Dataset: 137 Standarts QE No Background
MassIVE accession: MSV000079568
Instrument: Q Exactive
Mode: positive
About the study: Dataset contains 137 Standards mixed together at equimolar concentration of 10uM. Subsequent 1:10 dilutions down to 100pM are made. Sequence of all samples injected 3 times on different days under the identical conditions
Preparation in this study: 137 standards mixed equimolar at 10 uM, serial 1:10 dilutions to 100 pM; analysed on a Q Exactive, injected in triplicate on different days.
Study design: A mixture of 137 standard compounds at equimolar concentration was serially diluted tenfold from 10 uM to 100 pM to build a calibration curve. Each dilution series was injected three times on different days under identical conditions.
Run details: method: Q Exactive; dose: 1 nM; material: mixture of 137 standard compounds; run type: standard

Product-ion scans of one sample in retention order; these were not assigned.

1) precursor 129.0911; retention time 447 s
83.0499(11) 83.0862(100) 86.0072(6) 87.0807(6) 93.0708(9) 101.0602(23) 111.0442(8) 111.0808(73) 118.9677(20) 129.0916(40)

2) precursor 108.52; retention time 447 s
77.0017(24) 79.0550(7) 80.0581(8) 81.0342(20) 81.0705(37) 85.0070(5) 85.9385(5) 86.0071(100) 88.0049(7) 95.0120(7)

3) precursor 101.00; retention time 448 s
79.9972(3) 83.0498(100) 84.0896(3) 89.0026(81) 90.0013(11) 98.0078(38) 99.0062(3)

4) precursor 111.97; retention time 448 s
79.9974(2) 88.0048(7) 88.9530(6) 89.0025(100) 97.0102(1) 98.0078(39) 107.0129(1) 111.9687(4)

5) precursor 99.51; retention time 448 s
78.9996(4) 79.0550(2) 81.0705(20) 83.0863(7) 84.9464(2) 88.0049(100) 97.0101(42)

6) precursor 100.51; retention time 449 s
76.9335(2) 79.9974(5) 82.0740(2) 83.0498(25) 83.0862(25) 88.0048(3) 89.0026(100) 98.0077(33)

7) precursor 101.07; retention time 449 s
76.9338(3) 79.9970(2) 83.0498(100) 83.0866(3) 84.0893(4) 89.0025(62) 90.0013(27) 98.0078(25) 99.0065(10) 101.0715(47)

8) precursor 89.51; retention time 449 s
75.4968(6) 77.9994(29) 84.5020(1) 86.5063(1) 87.0047(100) 87.5063(3)

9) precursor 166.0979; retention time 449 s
84.0451(4) 87.0355(3) 115.9644(23) 116.9718(3) 120.0810(4) 124.0871(100) 125.0707(4) 138.0812(5) 142.9669(14) 166.0973(56)

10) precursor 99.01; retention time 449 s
77.9995(22) 78.9997(2) 79.0550(9) 81.0706(49) 87.0047(100) 88.0049(92) 90.9484(10) 96.0099(7) 97.0101(35)

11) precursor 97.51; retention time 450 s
77.0017(27) 83.9086(5) 86.0071(100) 90.9483(9)

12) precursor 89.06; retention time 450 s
77.9995(27) 86.0070(4) 87.0047(100)

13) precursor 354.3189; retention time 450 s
75.0268(51) 77.0061(54) 79.0217(40) 93.0372(51) 95.0165(94) 107.0527(19) 117.0734(78) 131.0889(100) 135.0836(20) 147.0834(18)

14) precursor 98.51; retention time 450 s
77.9994(20) 79.0551(1) 81.0706(7) 87.0046(100) 90.0968(1) 90.9483(8) 91.8914(1) 96.0099(7)

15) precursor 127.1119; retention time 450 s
79.0551(9) 81.0705(86) 82.8952(5) 85.0654(26) 109.0653(36) 109.1016(90) 116.9722(100) 118.9679(11) 127.1118(25)

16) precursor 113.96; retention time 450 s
79.0548(6) 86.0609(1) 90.9483(100) 91.0013(6) 91.0579(2) 96.0815(5) 108.9586(6)

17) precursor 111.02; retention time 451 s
77.9996(1) 78.9997(4) 83.0498(1) 87.0046(5) 88.0049(100) 93.0703(2) 97.0101(29) 98.9618(1)

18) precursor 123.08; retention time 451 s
79.0550(97) 81.0706(100) 82.0532(21) 90.9484(63) 95.0497(26) 95.0862(12) 99.9485(21) 105.0341(11) 113.9642(39) 123.0806(25)

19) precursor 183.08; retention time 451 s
90.9482(5) 97.9691(5) 105.0340(100) 113.9641(62) 131.9744(11) 141.9588(21) 155.9749(12) 159.9693(11) 177.9559(6) 183.0806(31)

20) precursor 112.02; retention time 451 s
79.9973(2) 83.0862(1) 88.0049(7) 88.9530(3) 89.0026(100) 97.0100(3) 98.0079(30)

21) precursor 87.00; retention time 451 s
77.9995(100) 85.0074(72)

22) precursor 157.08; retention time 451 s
83.0862(9) 95.0858(9) 97.0652(11) 97.1019(26) 111.0808(24) 115.9649(52) 121.1017(10) 139.0757(10) 139.1122(35) 157.0838(100)

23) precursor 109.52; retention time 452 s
77.0018(2) 77.9995(29) 85.0073(3) 86.0072(6) 87.0047(100) 90.9481(4) 96.0099(6)

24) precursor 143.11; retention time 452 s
83.0864(64) 85.0654(15) 97.0652(15) 97.1017(71) 101.0715(100) 107.0863(14) 114.9661(27) 120.9655(23) 125.0966(37) 143.1067(37)

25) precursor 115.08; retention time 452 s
79.0549(6) 90.9484(12) 91.9486(6) 97.0654(100) 97.1016(4)

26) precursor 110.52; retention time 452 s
77.9994(25) 78.9995(4) 85.0075(2) 87.0047(100) 88.0048(76) 90.9485(3) 96.0098(5) 97.0100(26) 108.9586(2)

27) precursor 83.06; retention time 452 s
83.0499(63) 83.0610(100) 83.0862(3)

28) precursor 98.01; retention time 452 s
77.9995(16) 86.0071(5) 87.0047(100) 90.9482(10) 96.0100(10)

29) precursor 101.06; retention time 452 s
83.0498(100) 84.0894(4) 89.0027(64) 90.0013(22) 98.0079(27) 99.0065(4) 101.0604(51)

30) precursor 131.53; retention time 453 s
78.9998(8) 86.0971(7) 88.0048(100) 90.9037(19) 97.0101(37) 103.9561(2) 113.9641(7) 115.9643(19) 116.9726(2) 121.9666(21)

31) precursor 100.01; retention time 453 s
76.9335(1) 78.9995(5) 82.0738(5) 83.0862(53) 86.9416(1) 88.0049(100) 89.0026(71) 90.9484(1) 97.0100(35) 98.0078(23)

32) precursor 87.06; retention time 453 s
85.0074(100)

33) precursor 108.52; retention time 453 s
77.0019(37) 79.0548(11) 80.0505(8) 80.0582(7) 81.0340(11) 81.0705(38) 85.0074(6) 86.0071(100) 88.0049(12)

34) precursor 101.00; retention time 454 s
79.9972(3) 83.0498(100) 83.0862(2) 84.0896(8) 89.0026(95) 90.0014(11) 98.0078(36) 99.0067(4)

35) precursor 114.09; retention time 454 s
79.0550(4) 90.9483(85) 91.0012(5) 91.0581(2) 96.0811(4) 97.0652(1) 100.9437(1) 108.9585(7) 114.0917(100)

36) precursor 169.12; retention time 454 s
81.0706(15) 93.0704(12) 95.0860(14) 107.0859(100) 109.1015(21) 123.1171(19) 133.1012(5) 151.1118(33) 169.1225(13)

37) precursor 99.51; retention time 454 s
78.9995(2) 79.0550(2) 81.0706(13) 83.0861(7) 87.0046(1) 88.0049(100) 97.0101(46)

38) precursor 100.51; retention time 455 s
76.9334(1) 79.9975(6) 82.0740(2) 83.0498(23) 83.0862(28) 88.0050(6) 89.0026(100) 98.0078(32)

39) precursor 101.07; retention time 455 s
79.9973(2) 83.0498(100) 83.0862(4) 84.0897(4) 89.0026(80) 90.0012(28) 98.0080(19) 101.0715(53)

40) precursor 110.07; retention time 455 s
77.9994(27) 85.0075(3) 87.0047(100) 90.9483(3) 96.0098(5) 110.0716(7)

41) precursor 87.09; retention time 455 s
85.0073(15) 87.0924(100)

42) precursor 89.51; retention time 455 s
75.4968(7) 77.9994(29) 84.5020(1) 86.5062(1) 87.0047(100) 87.5065(3)

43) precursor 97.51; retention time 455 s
77.0018(24) 79.0549(9) 79.9570(5) 81.1147(5) 84.0037(5) 86.0071(100) 88.9530(8) 90.9482(13) 95.0116(5)

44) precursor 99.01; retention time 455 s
77.9995(18) 79.0548(9) 81.0705(47) 87.0047(100) 88.0049(88) 90.9482(12) 96.0100(7) 97.0101(36)

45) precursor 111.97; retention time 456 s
79.9973(4) 88.0048(9) 88.9531(6) 89.0025(100) 97.0100(2) 98.0078(37) 100.9573(1) 111.9685(2)

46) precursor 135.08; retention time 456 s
79.0550(23) 89.0602(7) 91.0547(3) 93.0705(14) 95.0498(63) 105.0452(12) 107.0498(98) 107.0860(62) 135.0806(100)

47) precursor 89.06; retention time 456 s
77.9995(28) 84.0034(1) 86.0070(3) 87.0047(100)

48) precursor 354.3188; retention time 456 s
75.0268(48) 77.0060(47) 79.0216(35) 93.0372(45) 95.0165(100) 107.0526(18) 117.0735(78) 131.0890(89) 147.0836(17) 313.2924(24)

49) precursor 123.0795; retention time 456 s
79.0549(82) 81.0706(100) 82.0532(95) 90.9484(61) 95.0497(19) 95.0861(20) 99.9485(22) 105.0342(9) 113.9642(35) 123.0813(32)

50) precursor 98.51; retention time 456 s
77.9994(20) 81.0706(6) 87.0047(100) 90.9484(6) 96.0101(10)

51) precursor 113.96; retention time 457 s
79.0550(8) 90.9483(100) 91.0011(6) 91.0580(4) 96.0812(4) 96.1253(2) 100.0073(2) 108.9587(3)

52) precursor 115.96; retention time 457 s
75.0267(56) 88.0765(11) 92.9487(100) 93.0372(48) 98.0684(12)

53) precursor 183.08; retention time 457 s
90.9484(4) 97.9692(5) 105.0340(100) 113.9641(62) 131.9745(11) 141.9589(25) 155.9751(15) 159.9694(13) 177.9569(6) 183.0807(31)

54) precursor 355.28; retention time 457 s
75.0268(10) 77.0061(8) 79.0217(7) 93.0371(8) 95.0165(17) 117.0734(10) 118.0770(3) 131.0888(11) 147.0842(2) 355.2820(100)

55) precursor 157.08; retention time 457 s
79.0220(12) 81.0705(9) 83.0863(12) 93.0705(12) 97.0654(21) 111.0810(10) 115.9647(54) 121.1013(11) 139.1118(33) 157.0838(100)

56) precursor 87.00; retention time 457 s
77.0928(45) 77.9995(100) 85.0076(94)

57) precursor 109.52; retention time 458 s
77.0018(2) 77.9994(24) 81.0706(1) 85.0074(1) 86.0071(6) 87.0047(100) 90.9483(3) 96.0099(5)

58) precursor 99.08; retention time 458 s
77.9995(5) 78.9997(2) 79.0550(7) 81.0706(30) 87.0047(28) 88.0049(100) 90.9484(5) 96.0096(2) 97.0101(43) 99.0811(9)

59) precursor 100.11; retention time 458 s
76.9336(4) 78.9995(2) 79.9973(6) 82.0739(4) 83.0862(49) 88.0049(42) 89.0026(100) 97.0100(14) 98.0079(35) 100.1126(14)

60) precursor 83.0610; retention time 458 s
83.0499(40) 83.0611(100) 83.0863(3)

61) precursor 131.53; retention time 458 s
78.9998(7) 86.0970(10) 87.0050(3) 88.0049(100) 90.9040(27) 97.0102(31) 113.9641(12) 115.9644(13) 116.9716(3) 121.9665(38)

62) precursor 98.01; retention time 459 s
77.9995(19) 86.0071(3) 87.0047(100) 90.9483(7) 96.0100(4)

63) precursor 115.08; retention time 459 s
79.0549(6) 87.0450(3) 90.9482(12) 91.9490(11) 97.0291(4) 97.0654(100) 108.0226(3) 113.1282(3)

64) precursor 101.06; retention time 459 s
83.0498(100) 83.0862(4) 84.0896(11) 89.0026(70) 90.0012(24) 98.0078(28) 99.0067(8) 101.0605(46)

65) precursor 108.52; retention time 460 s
77.0018(12) 79.0551(13) 80.0503(6) 80.0583(6) 81.0342(30) 81.0706(52) 85.0075(6) 86.0070(100) 88.0049(10)

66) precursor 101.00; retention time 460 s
83.0498(87) 83.0862(3) 84.0895(4) 89.0026(100) 90.0013(17) 98.0078(24) 99.0067(3)

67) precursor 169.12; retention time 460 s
81.0705(3) 93.0705(10) 95.0860(14) 107.0860(100) 109.0652(4) 109.1014(13) 123.1171(17) 133.1016(5) 151.1118(33) 169.1224(14)

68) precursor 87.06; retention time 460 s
77.9997(90) 81.0821(62) 85.0075(100)

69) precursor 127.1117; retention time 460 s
83.0862(100) 84.0451(5) 86.0070(26) 93.0704(7) 101.0603(11) 101.0828(6) 111.0807(67) 118.9676(32)

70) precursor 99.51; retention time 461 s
78.9995(6) 79.0549(2) 81.0705(15) 83.0862(4) 84.9463(1) 88.0048(100) 97.0101(41)

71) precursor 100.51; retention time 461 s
76.9339(1) 79.9975(4) 82.0739(2) 83.0498(22) 83.0862(19) 88.0051(2) 89.0026(100) 97.0099(1) 98.0078(30)

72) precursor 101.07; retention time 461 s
83.0498(100) 84.0895(6) 89.0026(67) 90.0014(30) 98.0076(21) 99.0067(6) 101.0714(71)

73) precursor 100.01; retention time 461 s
78.9998(4) 79.9973(2) 82.0738(5) 83.0862(52) 87.0048(1) 88.0049(100) 89.0026(71) 92.9490(2) 97.0101(32) 98.0078(26)

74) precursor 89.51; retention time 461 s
75.4967(6) 77.9994(19) 84.5020(1) 86.5064(1) 87.0047(100) 87.5064(2)

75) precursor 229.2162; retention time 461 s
81.0706(23) 83.0863(37) 85.1019(62) 89.0603(100) 95.0862(26) 97.1017(19) 103.0760(77) 109.1015(16) 117.0915(27) 229.2162(36)

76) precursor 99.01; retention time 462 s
77.9994(15) 78.9999(2) 79.0549(8) 81.0705(48) 87.0047(93) 88.0048(100) 90.9482(8) 96.0098(7) 97.0101(41)

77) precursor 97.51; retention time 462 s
77.0019(18) 79.0550(5) 86.0070(100) 88.0046(4) 88.9528(8) 95.0123(5)

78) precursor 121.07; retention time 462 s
79.0548(5) 91.0549(24) 93.0706(100) 95.0499(5) 102.0291(5) 114.9806(5)

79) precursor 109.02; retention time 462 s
77.0018(24) 79.0548(6) 81.0340(7) 81.0708(24) 86.0070(100) 88.9530(3) 95.0121(4) 106.0150(3)

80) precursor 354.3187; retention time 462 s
75.0268(64) 77.0061(55) 79.0217(40) 93.0372(54) 95.0165(100) 117.0734(90) 131.0889(96) 135.0840(17) 147.0835(31) 313.2912(24)

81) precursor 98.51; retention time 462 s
77.9995(17) 81.0706(6) 87.0047(100) 90.9483(5) 96.0097(8)

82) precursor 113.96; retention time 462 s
79.0549(6) 90.9483(100) 91.0013(8) 91.0580(7) 96.0815(6) 97.0656(2) 100.0062(2) 108.9586(6)

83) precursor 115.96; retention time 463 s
75.0268(44) 92.9487(100) 93.0372(43)

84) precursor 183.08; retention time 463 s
90.9483(4) 102.9487(5) 105.0340(100) 113.9641(57) 131.9745(12) 141.9589(18) 155.9750(14) 159.9691(10) 177.9564(8) 183.0806(30)

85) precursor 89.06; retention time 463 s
77.9994(28) 84.0034(1) 86.0070(5) 87.0047(100)

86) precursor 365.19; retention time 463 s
99.8729(2) 178.9911(2) 279.1021(2) 281.1197(22) 283.1346(15) 299.1301(16) 301.1461(100) 319.1566(56)

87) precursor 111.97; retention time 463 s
79.9974(4) 88.0049(7) 88.9529(6) 89.0026(100) 95.0025(1) 97.0102(2) 98.0078(33) 111.9684(1)

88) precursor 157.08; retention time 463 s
81.0704(16) 83.0861(12) 93.0704(34) 97.1016(16) 111.0810(18) 111.1172(17) 115.9647(100) 121.1012(16) 133.9750(20) 139.1118(43)

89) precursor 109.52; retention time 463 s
77.9994(28) 81.0707(3) 85.0075(4) 86.0070(6) 87.0047(100) 90.9481(3) 96.0097(5)

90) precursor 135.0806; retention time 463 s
79.0549(29) 89.0603(10) 91.0547(7) 93.0707(17) 95.0495(38) 107.0496(46) 107.0861(100) 135.0806(66)

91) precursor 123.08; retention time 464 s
79.0550(32) 81.0706(46) 82.0532(100) 90.9484(21) 95.0495(4) 95.0860(10) 99.9487(10) 105.0338(4) 113.9641(12) 123.0810(11)

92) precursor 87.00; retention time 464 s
85.0074(100)

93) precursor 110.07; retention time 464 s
77.9994(25) 85.0074(3) 87.0047(100) 90.9482(3) 96.0099(6) 110.0717(9)

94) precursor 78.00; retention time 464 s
75.4970(100) 77.9993(64)

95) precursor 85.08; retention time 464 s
84.9123(4) 84.9602(4) 85.0290(36) 85.0403(23) 85.0656(34) 85.0767(100)

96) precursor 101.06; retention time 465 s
79.9975(4) 83.0498(100) 83.0862(4) 84.0895(5) 89.0026(82) 90.0012(29) 98.0078(27) 99.0063(10) 101.0605(54)

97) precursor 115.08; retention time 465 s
79.0552(5) 90.9483(7) 91.9488(6) 97.0288(3) 97.0653(100) 97.1015(5)

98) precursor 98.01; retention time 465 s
77.9992(17) 86.0069(7) 87.0047(100) 90.9483(10) 96.0099(8)

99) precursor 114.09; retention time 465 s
79.0548(5) 86.0606(1) 90.9483(77) 91.0011(2) 91.0581(3) 96.0815(4) 108.9587(5) 114.0917(100)

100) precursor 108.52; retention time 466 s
76.9676(4) 77.0019(25) 80.0584(4) 81.0343(10) 81.0705(33) 85.0076(6) 86.0070(100) 88.0049(10)

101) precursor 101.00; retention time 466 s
76.9340(2) 83.0498(91) 84.0895(5) 86.9420(2) 89.0026(100) 90.0013(18) 98.0078(37) 99.0064(2)

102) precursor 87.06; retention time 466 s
87.0047(24) 87.0447(100) 87.0559(51) 87.0923(84)

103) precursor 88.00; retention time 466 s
77.0019(25) 85.0075(4) 86.0070(100)

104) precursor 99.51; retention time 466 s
78.9998(2) 79.0547(2) 81.0705(17) 83.0862(5) 87.0047(1) 88.0049(100) 97.0101(36)

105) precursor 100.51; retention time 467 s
76.9337(2) 79.9973(4) 82.0739(1) 83.0498(17) 83.0862(21) 88.0050(2) 89.0026(100) 94.9440(1) 98.0079(37)

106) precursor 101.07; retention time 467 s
83.0498(100) 83.0858(3) 84.0894(3) 89.0026(87) 90.0013(25) 98.0079(27) 99.0066(13) 101.0715(71)

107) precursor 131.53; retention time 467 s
78.9999(4) 86.0971(5) 88.0048(100) 90.9038(40) 90.9479(2) 97.0100(26) 113.9641(12) 115.9643(18) 116.9720(2) 121.9665(32)

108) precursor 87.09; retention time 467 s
85.0075(17) 87.0924(100)

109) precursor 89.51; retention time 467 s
75.4968(5) 77.9994(19) 84.5019(1) 86.5062(1) 87.0047(100) 87.5066(2)

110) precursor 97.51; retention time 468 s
77.0017(22) 79.0552(9) 86.0070(100) 88.9530(9) 90.9483(6)

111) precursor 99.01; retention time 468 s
77.9994(15) 78.9999(1) 79.0550(7) 81.0706(40) 82.0659(2) 87.0046(100) 88.0048(90) 90.9483(11) 96.0098(8) 97.0101(45)

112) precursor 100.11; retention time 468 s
76.9338(2) 79.9975(4) 82.0737(5) 83.0862(54) 88.0049(41) 89.0026(100) 97.0100(16) 98.0078(32) 100.1127(19)

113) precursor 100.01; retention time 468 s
76.9336(2) 78.9995(3) 79.9972(2) 82.0739(5) 83.0862(49) 88.0049(100) 89.0026(69) 97.0101(32) 98.0078(28)

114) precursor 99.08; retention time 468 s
77.9995(7) 78.9995(4) 79.0549(5) 81.0705(24) 82.0658(2) 87.0046(30) 88.0048(100) 90.9482(4) 97.0100(32) 99.0810(8)

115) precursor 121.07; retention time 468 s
86.0284(4) 91.0549(22) 93.0705(100)

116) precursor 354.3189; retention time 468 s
75.0268(59) 77.0060(59) 79.0217(53) 93.0371(60) 95.0165(100) 117.0734(100) 131.0889(99) 135.0837(23) 147.0839(25) 313.2918(25)

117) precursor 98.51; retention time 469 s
77.9994(20) 81.0707(7) 87.0047(100) 90.9484(7) 96.0099(7)

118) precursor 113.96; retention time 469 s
79.0549(5) 90.9483(100) 91.0013(7) 91.0581(5) 96.0814(6) 100.0060(2) 108.9589(5)
